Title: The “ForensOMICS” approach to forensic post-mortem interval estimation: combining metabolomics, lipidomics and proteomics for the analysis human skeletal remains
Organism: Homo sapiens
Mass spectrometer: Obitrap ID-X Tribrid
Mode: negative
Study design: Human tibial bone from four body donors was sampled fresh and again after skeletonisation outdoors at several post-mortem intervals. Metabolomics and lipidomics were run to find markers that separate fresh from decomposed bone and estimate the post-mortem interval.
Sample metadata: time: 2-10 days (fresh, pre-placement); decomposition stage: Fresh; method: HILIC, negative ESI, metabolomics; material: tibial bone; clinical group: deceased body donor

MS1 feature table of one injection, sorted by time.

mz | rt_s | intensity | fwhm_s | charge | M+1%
612.298 | 153 | 5.1e4 | 8 | - | -
473.253 | 153 | 4.7e4 | 3 | - | -
469.350 | 153 | 4.5e4 | 9 | - | -
418.305 | 153 | 4.4e4 | 5 | - | -
473.155 | 153 | 4.0e4 | 7 | - | -
370.294 | 153 | 3.8e4 | 9 | - | -
537.377 | 153 | 3.0e4 | 7 | - | -
592.320 | 153 | 1.5e5 | 5 | 1 | 28
660.398 | 153 | 1.4e5 | 16 | 1 | 51
392.278 | 153 | 1.2e5 | 4 | - | -
528.342 | 153 | 1.2e5 | 4 | 1 | 40
437.307 | 153 | 1.1e5 | 5 | 1 | 23
433.330 | 153 | 1.1e5 | 8 | 1 | 28
805.620 | 153 | 1.1e5 | 14 | 1 | 58
422.110 | 153 | 9.8e4 | 11 | - | -
475.155 | 153 | 9.1e4 | 6 | - | -
683.420 | 153 | 8.2e4 | 18 | - | -
674.545 | 153 | 7.6e4 | 5 | - | -
447.143 | 153 | 7.4e4 | 7 | - | -
545.163 | 153 | 7.1e4 | 6 | - | -
689.515 | 153 | 6.8e4 | 5 | - | -
764.576 | 153 | 6.6e4 | 12 | - | -
494.150 | 153 | 6.2e4 | 47 | - | -
480.341 | 153 | 6.1e4 | 5 | - | -
653.551 | 153 | 6.1e4 | 6 | - | -
409.342 | 153 | 5.9e4 | 6 | - | -
631.468 | 153 | 5.9e4 | 3 | - | -
528.288 | 153 | 5.7e4 | 8 | - | -
660.308 | 153 | 5.6e4 | 5 | - | -
468.341 | 153 | 5.4e4 | 8 | - | -
476.156 | 153 | 5.1e4 | 7 | - | -
365.130 | 153 | 4.8e4 | 5 | - | -
652.426 | 153 | 4.5e4 | 4 | - | -
403.250 | 153 | 4.5e4 | 7 | - | -
395.289 | 153 | 4.4e4 | 5 | - | -
502.268 | 153 | 4.2e4 | 4 | - | -
418.075 | 153 | 4.1e4 | 4 | - | -
625.259 | 153 | 4.1e4 | 41 | - | -
396.846 | 153 | 4.0e4 | 14 | - | -
567.373 | 153 | 3.5e4 | 4 | - | -
737.540 | 153 | 3.3e4 | 3 | - | -
774.482 | 153 | 2.9e4 | 16 | - | -
639.500 | 154 | 1.5e5 | 5 | 1 | 41
439.340 | 154 | 1.5e5 | 4 | - | -
415.206 | 154 | 1.2e5 | 5 | - | -
578.368 | 154 | 1.1e5 | 7 | 1 | 42
387.285 | 154 | 9.6e4 | 5 | - | -
375.255 | 154 | 9.0e4 | 6 | - | -
505.333 | 154 | 7.1e4 | 5 | - | -
649.438 | 154 | 6.4e4 | 4 | 1 | 60
492.277 | 154 | 6.3e4 | 4 | - | -
650.606 | 154 | 6.2e4 | 4 | 1 | 56
359.260 | 154 | 6.2e4 | 6 | - | -
409.189 | 154 | 6.1e4 | 6 | - | -
498.304 | 154 | 5.7e4 | 7 | - | -
471.157 | 154 | 5.6e4 | 8 | - | -
610.416 | 154 | 5.3e4 | 4 | - | -
483.193 | 154 | 5.0e4 | 6 | - | -
778.544 | 154 | 5.0e4 | 6 | - | -
463.281 | 154 | 4.5e4 | 6 | - | -
479.157 | 154 | 4.4e4 | 5 | - | -
873.733 | 154 | 4.2e4 | 3 | - | -
465.168 | 154 | 4.0e4 | 15 | - | -
410.289 | 154 | 3.2e4 | 2 | - | -
586.268 | 154 | 3.0e4 | 5 | - | -
728.295 | 154 | 3.0e4 | 4 | - | -
622.416 | 154 | 6.4e4 | 5 | - | -
506.357 | 154 | 6.1e4 | 5 | - | -
375.208 | 154 | 6.0e4 | 6 | - | -
643.396 | 154 | 6.0e4 | 4 | - | -
648.431 | 154 | 6.0e4 | 5 | - | -
603.410 | 154 | 5.3e4 | 3 | - | -
749.125 | 154 | 4.9e4 | 5 | - | -
427.161 | 154 | 4.6e4 | 6 | - | -
382.330 | 154 | 4.4e4 | 4 | - | -
591.410 | 154 | 4.3e4 | 5 | - | -
537.199 | 154 | 4.2e4 | 15 | - | -
830.536 | 154 | 4.2e4 | 6 | - | -
761.146 | 154 | 3.9e4 | 5 | - | -
807.657 | 154 | 3.5e4 | 2 | - | -
406.343 | 154 | 3.5e4 | 5 | - | -
376.105 | 154 | 3.4e4 | 14 | - | -
532.821 | 154 | 3.4e4 | 8 | - | -
915.371 | 154 | 3.3e4 | 5 | - | -
371.237 | 154 | 3.1e4 | 8 | - | -
587.268 | 154 | 3.0e4 | 5 | - | -
477.155 | 155 | 1.1e5 | 6 | - | -
763.573 | 155 | 1.1e5 | 14 | - | -
363.263 | 155 | 1.0e5 | 4 | 1 | 25
589.266 | 155 | 9.9e4 | 5 | 1 | 31
642.393 | 155 | 8.7e4 | 5 | - | -
1115.033 | 155 | 8.6e4 | 4 | 1 | 24
411.268 | 155 | 7.8e4 | 11 | - | -
536.197 | 155 | 7.5e4 | 40 | - | -
613.150 | 155 | 7.3e4 | 7 | - | -
572.341 | 155 | 7.3e4 | 13 | - | -
474.156 | 155 | 7.2e4 | 5 | - | -
361.250 | 155 | 6.1e4 | 4 | - | -
400.127 | 155 | 5.8e4 | 6 | - | -
725.480 | 155 | 5.0e4 | 5 | - | -
